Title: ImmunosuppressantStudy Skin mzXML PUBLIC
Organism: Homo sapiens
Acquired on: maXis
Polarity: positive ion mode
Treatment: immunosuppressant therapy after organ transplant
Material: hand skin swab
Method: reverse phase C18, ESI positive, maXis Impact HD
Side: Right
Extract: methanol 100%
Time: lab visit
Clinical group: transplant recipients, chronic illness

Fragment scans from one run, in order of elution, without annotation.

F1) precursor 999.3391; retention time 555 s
   Ion m/z  Rel. Int.
=====================
    89.061          3
   119.053          7
   133.086          5
   147.047          4
   163.080          3
   177.113          4
   189.091          3
   207.103          6
   208.105          3
   227.204          2
   251.133          4
   252.133          3
   293.178          3
   311.185          3
   996.664          3
   997.722          3
   997.795          2
   999.339        100

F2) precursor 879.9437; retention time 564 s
   Ion m/z  Rel. Int.
=====================
    89.061         34
   115.077         11
   119.054         47
   133.087        100
   145.069         19
   147.048         55
   159.102         14
   163.079         46
   167.056         15
   177.113         37
   189.095         25
   207.106         60
   221.138         10
   233.121         12
   239.096         19
   251.132         36
   299.063         14
   355.070         15

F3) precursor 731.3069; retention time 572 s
   Ion m/z  Rel. Int.
=====================
    89.061          5
   119.053          8
   133.086          8
   145.068          2
   147.048          7
   149.046          2
   163.079          5
   167.055          8
   177.114          3
   189.093          2
   207.105          5
   208.109          2
   225.044          2
   239.095          5
   251.131          2
   299.061          2
   729.526          2
   731.306        100

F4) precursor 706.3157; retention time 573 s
   Ion m/z  Rel. Int.
=====================
    89.061         48
   119.054        100
   133.087         73
   145.070         15
   147.048         74
   149.046         19
   163.079         54
   167.056         57
   177.112         28
   189.095         19
   191.074         16
   207.105         75
   208.107         17
   239.094         36
   240.096         17
   251.131         28
   299.062         23
   355.071         16

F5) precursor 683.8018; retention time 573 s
   Ion m/z  Rel. Int.
=====================
    89.061         35
   119.053        100
   133.087         80
   145.069         15
   147.048         76
   149.046         23
   163.079         65
   165.061         10
   167.057         42
   177.113         25
   189.094         17
   207.105         71
   225.043         14
   239.095         41
   251.130         29
   299.062         28
   355.068         14
   359.028         12

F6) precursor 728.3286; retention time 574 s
   Ion m/z  Rel. Int.
=====================
    77.006         21
   115.078         23
   119.054        100
   133.088         61
   147.049         52
   149.045         21
   163.079         44
   167.057         44
   195.051         21
   207.106         37
   225.044         21
   239.092         31
   251.133         20
   299.063         31
   355.075         27
   417.221         36
   469.288         31
   725.535         29

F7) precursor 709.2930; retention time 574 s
   Ion m/z  Rel. Int.
=====================
    89.060          8
    95.017          4
   119.053         11
   133.087          8
   147.047         10
   163.079          6
   165.069          4
   167.055          6
   189.095          5
   207.104          5
   225.043          4
   239.095          4
   251.131          5
   300.065          4
   349.175          4
   709.292        100

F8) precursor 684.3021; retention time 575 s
   Ion m/z  Rel. Int.
=====================
    89.061         33
   119.053         93
   120.054         39
   133.087         52
   145.069         25
   147.047        100
   163.079         61
   167.056         67
   177.115         65
   207.105         84
   225.047         30
   239.097         47
   251.132         27
   357.064         21
   399.211         58
   403.245         61
   431.278         22
   681.531         23

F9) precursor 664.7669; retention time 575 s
   Ion m/z  Rel. Int.
=====================
   117.093          7
   119.053          8
   133.086          6
   147.048          7
   163.079          9
   167.055          5
   175.133          9
   233.177          5
   313.197          6
   331.208          6
   389.250          9
   409.266          6
   447.292         14
   467.303          6
   505.334         16
   563.376         12
   621.417         10
   664.766        100

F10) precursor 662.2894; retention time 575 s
   Ion m/z  Rel. Int.
=====================
    89.062         56
   117.093         45
   119.054        100
   133.087         57
   147.049         74
   163.080         51
   167.054         47
   207.105         38
   239.096         41
   380.245         39
   389.254         85
   438.291         40
   447.294         74
   505.334         69
   563.375         56
   621.415         75
   622.419         56
   659.507         45

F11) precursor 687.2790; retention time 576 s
   Ion m/z  Rel. Int.
=====================
   133.086         15
   147.046         20
   239.093         20
   245.119         15
   253.217         19
   267.223         14
   345.210         22
   377.229         34
   389.232         20
   399.212         18
   403.244        100
   404.250         32
   667.792         15
   668.119         27
   684.490         20
   685.429         30
   685.495         28
   687.277         68

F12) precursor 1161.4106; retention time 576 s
   Ion m/z  Rel. Int.
=====================
    89.062          5
   119.053         17
   120.055          5
   133.087         12
   147.048         20
   163.080         21
   165.059          3
   177.113          9
   178.117          3
   207.105         19
   251.131          7
   252.132          3
   339.181          3
   356.073          3
   381.230         15
   382.233          4
  1158.464          3
  1161.409        100

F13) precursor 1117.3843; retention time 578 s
   Ion m/z  Rel. Int.
=====================
    87.046          3
    89.062          4
   119.053          8
   133.088         11
   147.048         11
   163.079          6
   165.056          2
   167.057          4
   195.051          3
   207.104          8
   208.106          3
   251.129          4
   296.161          3
   301.063          4
   337.201         10
   338.206          3
   341.027          2
  1117.385        100

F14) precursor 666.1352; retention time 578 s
   Ion m/z  Rel. Int.
=====================
    99.082         34
   115.075         53
   117.093         64
   157.122         39
   175.136         41
   233.172         34
   380.747         45
   389.250         98
   409.769         43
   429.282         34
   438.285         30
   447.294        100
   467.306         45
   496.331         29
   505.336         86
   563.379         74
   621.417         66
   663.504         49

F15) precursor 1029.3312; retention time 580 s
   Ion m/z  Rel. Int.
=====================
   119.053         11
   133.086         11
   147.046          7
   164.084          8
   207.104         10
   209.159          5
   249.151         14
   250.154         10
   281.122          5
   299.061          4
   355.066          5
   427.228          5
   675.495          6
   842.389          4
  1025.706          5
  1026.690          7
  1027.704          7
  1029.332        100

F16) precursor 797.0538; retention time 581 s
   Ion m/z  Rel. Int.
=====================
    89.061         23
   133.087        100
   144.077         16
   147.050         13
   166.090         13
   177.112         68
   178.117         17
   188.104         23
   189.098         13
   221.138         42
   239.094         22
   281.247         23
   282.249         18
   283.175         37
   283.256         16
   485.286         15
   613.335         13
   639.352         15

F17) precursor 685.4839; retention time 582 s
   Ion m/z  Rel. Int.
=====================
   117.093         25
   175.133         40
   207.137         24
   233.173         46
   345.203         30
   389.248         37
   399.212         28
   401.235         33
   403.245        100
   404.250         45
   431.276         40
   447.294         46
   505.333         32
   506.332         29
   563.381         56
   621.420         51
   622.418         24
   683.530         48

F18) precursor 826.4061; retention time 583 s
   Ion m/z  Rel. Int.
=====================
    89.061         52
   119.053         18
   131.070         15
   133.088        100
   163.080         22
   166.089         21
   175.098         17
   177.113         58
   188.102         14
   207.104         24
   221.138         22
   239.150         19
   255.232         46
   269.248         26
   283.175         60
   283.264         15
   299.059         19
   745.414         24

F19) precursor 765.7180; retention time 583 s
   Ion m/z  Rel. Int.
=====================
    89.061         21
   119.054         13
   133.088         95
   144.078         16
   166.092         14
   167.057         11
   177.112        100
   188.101         29
   189.094         12
   207.105         14
   210.117         12
   221.139         37
   225.045         15
   239.095         21
   239.150         16
   283.174         41
   355.069         13
   569.315         13

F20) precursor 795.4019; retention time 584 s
   Ion m/z  Rel. Int.
=====================
    89.061         39
   117.093         12
   119.054         27
   133.087        100
   144.078         17
   145.069         21
   159.104         13
   163.079         17
   166.091         20
   167.058         29
   177.112         75
   189.095         18
   221.138         37
   239.098         14
   281.246         18
   283.176         25
   299.058         12
   359.027         14

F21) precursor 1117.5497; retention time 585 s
   Ion m/z  Rel. Int.
=====================
    89.061         24
   115.075         20
   119.053         34
   133.087        100
   145.069         15
   147.048         30
   159.102         34
   163.079         32
   167.056         13
   177.112         56
   189.096         29
   203.130         13
   207.105         47
   221.138         25
   233.121         21
   251.130         37
  1115.572         12
  1117.548         24

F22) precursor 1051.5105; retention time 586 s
   Ion m/z  Rel. Int.
=====================
    89.061         32
   115.077         16
   119.053         33
   133.087        100
   145.069         13
   147.048         31
   159.103         21
   163.079         32
   177.113         43
   189.095         21
   207.105         48
   221.139         13
   233.121         12
   251.131         32
   295.156         11
   355.070         10
  1049.029         12
  1051.505         29

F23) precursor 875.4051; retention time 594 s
   Ion m/z  Rel. Int.
=====================
    89.061         37
   119.053         58
   133.087        100
   145.069         19
   147.048         56
   149.045         11
   159.102         16
   163.079         50
   167.056         16
   177.113         35
   189.095         23
   207.106         71
   221.138         13
   233.121         12
   239.095         22
   251.131         42
   299.062         13
   355.069         13

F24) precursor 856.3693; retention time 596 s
   Ion m/z  Rel. Int.
=====================
    89.061          3
   115.077          1
   119.053          5
   133.087          6
   145.069          1
   147.048          4
   149.045          2
   163.079          3
   167.056          2
   177.113          2
   189.095          1
   207.105          4
   221.083          1
   225.043          1
   239.095          2
   251.131          2
   299.063          1
   856.369        100

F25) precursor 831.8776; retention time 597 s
   Ion m/z  Rel. Int.
=====================
    89.061         67
   119.053        100
   133.087         93
   145.070         29
   147.048         89
   163.079         69
   164.080         23
   167.056         38
   177.112         36
   189.096         29
   191.075         16
   207.106         76
   239.096         41
   240.096         16
   251.132         44
   355.073         24
   359.028         17
   828.331         15

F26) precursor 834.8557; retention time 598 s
   Ion m/z  Rel. Int.
=====================
    89.061          7
    90.065          3
   119.054          7
   133.087          8
   147.048          7
   163.079          5
   167.055          4
   177.114          4
   189.096          3
   207.105          6
   225.044          4
   226.953          9
   239.095          5
   251.129          5
   294.935          3
   833.354        100
   834.854         91

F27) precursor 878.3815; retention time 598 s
   Ion m/z  Rel. Int.
=====================
    89.061         10
   115.076         11
   119.054          9
   133.087         20
   147.050         17
   158.968          8
   163.078         28
   167.058          9
   177.117         13
   189.093         10
   207.103          7
   208.102          8
   226.956         12
   234.111          8
   239.095          9
   240.091          8
   251.132         10
   878.379        100
